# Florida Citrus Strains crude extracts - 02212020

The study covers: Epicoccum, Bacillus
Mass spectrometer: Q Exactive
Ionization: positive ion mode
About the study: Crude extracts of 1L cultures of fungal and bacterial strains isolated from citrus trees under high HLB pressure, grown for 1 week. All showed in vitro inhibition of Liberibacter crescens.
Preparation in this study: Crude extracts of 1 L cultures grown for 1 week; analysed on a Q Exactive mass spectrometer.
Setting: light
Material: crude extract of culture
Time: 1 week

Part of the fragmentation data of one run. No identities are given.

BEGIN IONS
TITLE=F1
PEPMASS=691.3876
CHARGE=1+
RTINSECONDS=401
177.0890 100
207.0996 96
283.1522 74
301.1628 20
253.1415 11
269.1365 6
163.0731 5
239.1260 4
315.1783 3
END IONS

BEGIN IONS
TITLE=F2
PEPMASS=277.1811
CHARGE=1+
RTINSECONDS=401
277.1794 100
121.1019 72
93.0707 67
259.1704 56
107.0863 51
95.0864 50
81.0708 43
133.1018 43
135.0810 34
119.0862 32
123.0812 29
135.1174 27
259.0886 26
149.0968 25
217.1960 24
105.0707 23
137.0969 23
79.0553 23
109.1019 21
91.0552 21
159.1183 20
145.1017 19
213.1640 18
149.1329 17
259.1450 17
157.1017 17
161.1333 17
147.1174 17
231.1751 16
131.0863 15
173.1331 15
185.1335 15
95.0500 15
241.1599 14
199.1490 14
161.0965 14
END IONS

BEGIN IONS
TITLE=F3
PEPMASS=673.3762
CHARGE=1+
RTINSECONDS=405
177.0890 100
207.0997 80
283.1523 46
253.1416 5
301.1628 3
END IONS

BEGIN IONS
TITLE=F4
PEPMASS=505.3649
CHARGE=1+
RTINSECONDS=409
505.3648 100
318.2414 79
210.1110 67
177.0891 16
207.0999 10
302.1454 6
95.0866 4
383.1689 3
283.1537 3
81.0710 3
469.2444 2
END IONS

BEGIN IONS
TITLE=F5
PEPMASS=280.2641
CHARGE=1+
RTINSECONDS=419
280.2629 100
95.0864 96
81.0708 90
245.2272 71
109.1019 68
263.2379 67
83.0864 51
97.1020 37
133.1017 36
123.1175 34
121.1019 29
147.1173 28
161.1331 26
119.0862 26
107.0863 25
135.1174 22
93.0707 22
149.1331 20
105.0706 18
175.1487 18
114.0921 18
100.0765 18
163.1487 17
91.0551 15
137.1331 15
179.1801 14
79.0551 14
165.1645 13
97.0656 11
111.0812 11
128.1076 11
137.0968 11
111.1176 11
189.1645 11
151.1486 11
125.0968 8
END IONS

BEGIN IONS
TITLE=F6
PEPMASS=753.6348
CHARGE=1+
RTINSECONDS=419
496.3652 100
236.1501 85
478.3553 30
258.2802 16
144.1025 7
END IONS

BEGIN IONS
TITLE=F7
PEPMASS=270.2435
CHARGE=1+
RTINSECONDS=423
95.0864 100
81.0708 86
109.1019 77
235.2064 64
217.1958 58
229.2731 52
270.2469 52
207.2113 46
123.1175 44
253.2169 43
141.1277 31
97.1020 30
137.1329 29
83.0864 29
111.1176 26
121.1019 25
161.1331 21
133.1014 19
242.2482 19
135.1173 18
151.1488 18
147.1173 17
93.0709 11
151.1125 11
127.1123 11
107.0863 11
119.0865 10
189.0068 10
125.1333 9
203.1800 9
97.0656 9
175.1491 9
228.2693 9
252.2055 8
221.1547 8
115.0761 7
END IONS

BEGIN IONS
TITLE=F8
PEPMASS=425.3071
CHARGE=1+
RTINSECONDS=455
407.2958 100
83.0864 99
81.0708 73
165.0914 68
95.0864 62
107.0864 62
93.0708 53
119.0863 51
157.1017 47
173.0970 46
189.0916 45
163.1488 43
283.1705 43
147.0810 43
121.1019 43
185.0970 43
299.1288 40
109.1019 38
123.1175 38
105.0706 35
389.2841 33
239.1444 31
133.1018 26
135.1176 25
265.1592 25
225.1283 25
145.1016 25
159.1173 24
147.1171 23
199.1124 23
89.0606 21
183.1177 21
235.1487 21
281.1552 20
109.0654 20
161.0963 20
END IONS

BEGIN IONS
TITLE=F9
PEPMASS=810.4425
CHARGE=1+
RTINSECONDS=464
177.0890 100
207.0997 72
283.1520 30
163.0733 16
393.2402 15
148.0762 11
638.3088 6
253.1418 6
620.3023 6
652.3262 6
301.1629 5
446.2344 5
608.2950 5
89.0606 4
682.3329 4
165.0896 4
650.3067 4
516.2740 4
107.0500 4
95.0863 3
239.1258 3
133.0864 3
405.2399 3
END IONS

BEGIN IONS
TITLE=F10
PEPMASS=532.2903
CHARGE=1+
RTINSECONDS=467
356.2596 100
214.0871 32
338.2491 10
109.1004 7
310.2537 7
514.2764 6
242.0821 6
355.2477 5
354.2443 4
258.0771 4
115.0745 4
159.0660 4
81.0694 4
421.2624 4
420.2553 4
298.2540 3
95.0849 3
402.2429 3
END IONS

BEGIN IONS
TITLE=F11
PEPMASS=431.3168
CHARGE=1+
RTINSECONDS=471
431.3134 100
413.3058 61
83.0864 29
81.0707 20
395.2948 19
95.0864 17
327.2692 17
109.1017 17
107.0863 15
93.0708 15
125.1330 14
133.1016 13
151.0757 13
271.1699 12
131.0861 11
121.1018 10
289.1798 10
135.1174 9
119.0862 9
105.0702 9
353.2830 9
123.1171 8
97.1018 8
175.0753 7
193.0856 7
109.0650 7
159.1168 7
135.0803 7
145.1009 7
147.1168 7
187.1477 7
163.0749 6
312.2968 6
253.1592 6
185.1324 6
149.1326 5
END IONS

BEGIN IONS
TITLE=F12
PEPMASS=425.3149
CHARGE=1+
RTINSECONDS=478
165.0890 100
195.0999 15
407.2955 9
189.0918 9
241.1413 7
83.0864 6
149.0604 5
283.1700 5
187.0762 5
181.1203 5
81.0708 4
379.3008 4
95.0864 4
265.1598 4
107.0863 3
109.1019 3
239.0556 3
END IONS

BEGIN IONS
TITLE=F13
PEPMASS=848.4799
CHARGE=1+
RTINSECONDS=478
177.0890 100
207.0997 71
283.1523 34
163.0733 26
216.0664 9
658.3360 6
269.1367 6
239.1260 4
253.1417 4
301.1630 4
407.2567 3
END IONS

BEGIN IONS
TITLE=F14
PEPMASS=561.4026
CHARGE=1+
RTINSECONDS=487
177.0889 100
207.0996 54
163.0732 33
253.1415 24
269.1364 14
239.1259 12
283.1522 9
315.1785 7
437.3242 5
209.1152 3
193.1203 3
END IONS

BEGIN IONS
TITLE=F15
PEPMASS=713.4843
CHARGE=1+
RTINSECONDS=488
177.0890 100
207.0996 53
283.1522 19
573.3776 10
541.3502 9
649.4305 9
681.4567 7
617.4039 7
253.1415 5
585.3776 5
605.4042 5
163.0732 4
497.3607 4
509.3614 3
END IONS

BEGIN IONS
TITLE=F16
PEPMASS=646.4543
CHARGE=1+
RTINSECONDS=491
277.1440 100
203.0708 85
221.0814 68
379.2123 61
305.1390 58
249.0764 46
175.0758 42
161.0601 31
295.0819 31
313.0924 26
323.1493 25
249.1488 24
267.0869 24
351.2171 22
231.0657 21
369.1553 20
425.2179 19
205.0865 15
425.2899 14
233.0813 14
223.0971 14
453.2860 13
277.0732 11
263.1283 10
193.0865 10
251.0920 9
147.0808 8
179.0706 7
233.1541 7
177.0914 7
295.1534 6
285.0973 6
351.1480 6
207.0658 6
133.0651 5
397.2242 4
END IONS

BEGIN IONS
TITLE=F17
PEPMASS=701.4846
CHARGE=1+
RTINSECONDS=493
177.0890 100
207.0997 62
163.0733 27
575.3936 23
543.3667 18
283.1522 18
607.4199 14
269.1364 7
239.1261 5
499.3776 5
531.3654 4
253.1417 4
301.1632 3
639.4451 3
651.4463 3
END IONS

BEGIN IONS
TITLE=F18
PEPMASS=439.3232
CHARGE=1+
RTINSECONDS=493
421.3122 100
439.3280 91
83.0865 91
283.1707 52
297.1857 51
323.2742 47
95.0864 46
203.1077 45
407.2943 42
81.0708 40
393.2762 39
125.1331 38
239.1442 33
109.1019 33
185.0968 31
241.1594 31
265.1605 27
199.1131 25
121.1020 24
123.1175 24
227.1438 24
389.2843 23
281.1552 23
183.1179 22
189.0917 22
213.1272 22
225.1284 22
107.0864 21
97.1022 21
295.1705 20
119.0864 20
105.0707 20
161.0969 20
157.1022 19
93.0708 18
171.0811 18
END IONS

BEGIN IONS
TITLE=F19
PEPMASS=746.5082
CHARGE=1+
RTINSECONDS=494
433.2236 100
321.0982 94
257.0815 86
303.0882 82
377.1602 77
359.1494 67
405.1903 62
275.0933 61
229.0867 59
331.1562 50
479.2682 43
367.1042 41
349.1304 37
507.2984 32
423.1596 28
247.0976 28
339.1086 26
303.1612 25
275.1293 23
349.0927 22
285.0768 21
395.1297 20
303.1243 20
289.1454 20
293.1029 19
331.1190 19
525.2700 18
154.1230 16
263.1286 15
201.0919 14
215.0713 14
259.0978 14
451.2369 13
305.1037 13
241.0868 12
233.0810 11
END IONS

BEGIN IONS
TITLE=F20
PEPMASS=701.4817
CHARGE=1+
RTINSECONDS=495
177.0891 100
207.0997 64
163.0733 27
575.3923 24
283.1523 21
543.3669 18
607.4185 13
269.1373 7
131.0710 6
499.3749 5
117.0917 5
253.1412 4
87.0451 4
115.0760 4
165.0891 4
239.1257 4
531.3661 4
81.0708 4
95.0865 4
93.0708 4
651.4440 4
301.1628 4
109.1021 4
121.1018 4
END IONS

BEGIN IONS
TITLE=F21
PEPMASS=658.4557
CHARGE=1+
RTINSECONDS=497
289.1443 100
215.0710 94
391.2128 80
317.1393 63
233.0816 52
187.0760 46
363.2175 36
261.0766 35
261.1493 25
335.1499 23
325.0928 22
307.0822 22
263.0922 21
243.0660 20
219.0659 19
217.0867 19
173.0603 18
381.1557 18
465.2861 18
279.0871 18
275.1285 15
437.2183 15
437.2907 14
235.0973 14
307.1547 11
159.0809 10
205.0866 10
191.0709 10
189.0916 9
289.0746 8
363.1490 6
175.0760 6
245.0817 5
409.2238 4
207.1020 4
251.0923 4
END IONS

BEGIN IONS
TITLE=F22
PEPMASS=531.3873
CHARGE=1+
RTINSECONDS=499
177.0890 100
207.0997 49
163.0733 31
253.1416 16
283.1522 10
239.1260 9
269.1366 7
139.0395 4
310.1811 4
437.3256 3
315.1785 3
END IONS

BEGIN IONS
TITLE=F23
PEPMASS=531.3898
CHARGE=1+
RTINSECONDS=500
177.0890 100
207.0997 53
163.0733 30
253.1415 17
283.1522 12
239.1259 10
269.1365 9
437.3246 4
315.1784 3
END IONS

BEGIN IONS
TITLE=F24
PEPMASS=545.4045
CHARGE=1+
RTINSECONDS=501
177.0890 100
207.0997 50
283.1522 16
253.1415 12
329.1942 8
437.3249 5
193.1205 4
END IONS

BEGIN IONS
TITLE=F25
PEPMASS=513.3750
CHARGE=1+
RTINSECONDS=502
177.0890 100
207.0996 28
253.1415 12
89.0607 7
338.3428 5
193.1204 5
329.1941 4
133.0866 4
END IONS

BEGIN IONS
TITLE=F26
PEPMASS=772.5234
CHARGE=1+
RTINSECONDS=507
431.2079 100
505.2817 81
125.0240 76
329.1393 73
375.1452 62
301.0716 61
273.0767 60
319.0823 59
255.0659 58
357.1345 58
179.0345 40
257.0818 36
433.2240 35
227.0710 35
477.2122 32
403.2125 32
347.0782 32
421.1509 30
377.1608 26
245.0814 23
365.0881 23
315.1239 21
347.1489 21
301.1437 21
449.2188 21
229.0867 20
181.0866 19
291.0876 18
287.1284 18
607.3490 16
275.0926 16
259.0609 16
403.1391 15
579.3545 14
303.0880 14
389.1967 14
END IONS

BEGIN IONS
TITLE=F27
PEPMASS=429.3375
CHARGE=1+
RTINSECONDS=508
429.3354 100
83.0864 89
411.3271 87
81.0708 79
412.3308 75
107.0865 50
95.0863 48
393.3161 42
177.1283 38
109.1019 36
145.1016 33
125.1334 30
269.1913 30
175.1120 29
93.0709 29
287.2021 27
354.2897 27
191.1070 27
121.1018 27
133.1019 25
159.1173 25
119.0861 23
147.1174 23
161.1339 21
135.0815 20
135.1174 18
105.0706 18
97.1021 17
131.0863 17
149.1336 17
173.1332 17
161.0970 17
187.1488 16
251.1810 16
173.0969 15
121.0654 14
END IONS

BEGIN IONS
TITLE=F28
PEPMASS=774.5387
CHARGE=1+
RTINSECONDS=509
433.2233 100
321.0977 63
359.1499 57
377.1607 55
303.0873 54
257.0816 54
331.1548 47
507.2968 41
275.0924 41
229.0866 36
367.1036 30
423.1661 27
303.1595 24
339.1086 19
349.0932 18
289.1441 17
247.0972 16
405.2296 16
451.2352 15
215.0710 14
263.1285 13
285.0769 13
377.2320 12
293.1031 12
553.3021 11
201.0917 11
259.0971 11
497.2393 10
349.1639 10
241.0867 10
275.1280 9
395.1723 9
233.0818 8
317.1395 8
479.2282 7
321.1688 7
END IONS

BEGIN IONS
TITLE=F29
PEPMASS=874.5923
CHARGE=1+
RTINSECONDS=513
487.2332 100
311.0927 89
283.0977 87
561.3088 83
375.1075 79
385.1681 74
533.2723 68
329.1027 58
431.1641 54
357.0984 44
357.1701 42
413.1573 41
607.3496 40
269.0816 40
505.2422 37
255.1026 34
347.1133 32
459.2410 29
301.1088 29
477.2205 27
459.1968 26
439.1242 25
495.1838 23
421.1063 21
635.3780 21
393.1190 19
263.1290 19
241.0870 18
403.1384 18
89.0606 18
343.1543 18
449.1798 18
403.1782 17
369.1697 17
367.1556 15
287.0941 15
END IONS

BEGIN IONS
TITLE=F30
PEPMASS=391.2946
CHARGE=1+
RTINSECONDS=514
149.0240 100
177.0891 29
207.0999 19
311.2565 11
247.1491 10
283.1524 8
167.0346 7
83.0865 6
267.1765 5
373.2894 4
265.1592 4
249.1651 4
95.0865 4
107.0863 3
221.1335 3
209.1337 3
81.0708 3
END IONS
